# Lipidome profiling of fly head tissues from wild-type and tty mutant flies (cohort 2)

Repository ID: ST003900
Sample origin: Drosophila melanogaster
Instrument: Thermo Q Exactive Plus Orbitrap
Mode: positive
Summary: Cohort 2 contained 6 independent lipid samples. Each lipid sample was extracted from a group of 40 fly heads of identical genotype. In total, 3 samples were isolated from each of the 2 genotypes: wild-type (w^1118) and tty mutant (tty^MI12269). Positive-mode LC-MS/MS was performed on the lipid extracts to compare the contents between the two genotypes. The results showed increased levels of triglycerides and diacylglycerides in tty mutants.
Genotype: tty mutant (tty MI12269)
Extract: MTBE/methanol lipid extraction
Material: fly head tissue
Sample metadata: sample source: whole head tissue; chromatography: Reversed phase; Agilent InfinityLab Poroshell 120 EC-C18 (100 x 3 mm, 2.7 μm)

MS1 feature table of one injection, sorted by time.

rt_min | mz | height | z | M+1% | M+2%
10.83 | 946.671 | 1.9e5 | 2 | 94 | -
10.83 | 959.167 | 1.7e5 | - | - | -
10.83 | 591.946 | 1.1e5 | - | - | -
10.84 | 396.259 | 5.9e5 | - | - | -
10.84 | 745.977 | 3.6e5 | 2 | 88 | -
10.84 | 1191.332 | 1.7e5 | 2 | 126 | -
10.84 | 742.968 | 1.6e5 | 2 | 57 | -
10.84 | 479.829 | 1.5e5 | - | - | -
10.84 | 732.478 | 1.3e5 | - | - | -
10.85 | 511.395 | 8.9e5 | 1 | 16 | -
10.85 | 533.376 | 7.3e5 | - | - | -
10.85 | 555.449 | 6.6e5 | 1 | 28 | -
10.85 | 734.985 | 6.3e5 | - | - | -
10.85 | 847.079 | 4.2e5 | - | - | -
10.85 | 968.653 | 3.4e5 | 2 | 103 | -
10.85 | 368.424 | 2.8e5 | - | - | -
10.85 | 542.321 | 2.4e5 | - | - | -
10.85 | 638.308 | 1.2e5 | - | - | -
10.85 | 976.637 | 1.1e5 | 1 | 72 | -
10.85 | 1015.579 | 1.1e5 | - | - | -
10.85 | 966.147 | 1.0e5 | - | - | -
10.86 | 958.164 | 6.1e5 | 2 | 163 | -
10.86 | 550.334 | 3.8e5 | - | - | -
10.86 | 723.994 | 2.7e5 | 2 | 82 | -
10.86 | 1001.626 | 2.3e5 | - | - | -
10.86 | 588.294 | 1.8e5 | - | - | -
10.86 | 468.022 | 1.5e5 | - | - | -
10.86 | 973.629 | 1.0e5 | 2 | 63 | -
10.87 | 756.967 | 2.7e5 | - | - | -
10.87 | 731.977 | 1.9e5 | 1 | 27 | -
10.87 | 495.304 | 1.3e5 | - | - | -
10.87 | 991.136 | 1.0e5 | - | - | -
10.87 | 824.564 | 4.9e5 | 2 | 96 | -
10.87 | 582.284 | 2.1e5 | 1 | 34 | -
10.87 | 468.665 | 1.4e5 | - | - | -
10.87 | 383.313 | 1.3e5 | - | - | -
10.87 | 1192.834 | 1.1e5 | - | - | -
10.88 | 566.312 | 5.3e5 | 1 | 35 | -
10.88 | 507.303 | 4.8e5 | - | - | -
10.88 | 569.465 | 4.4e5 | 1 | 38 | -
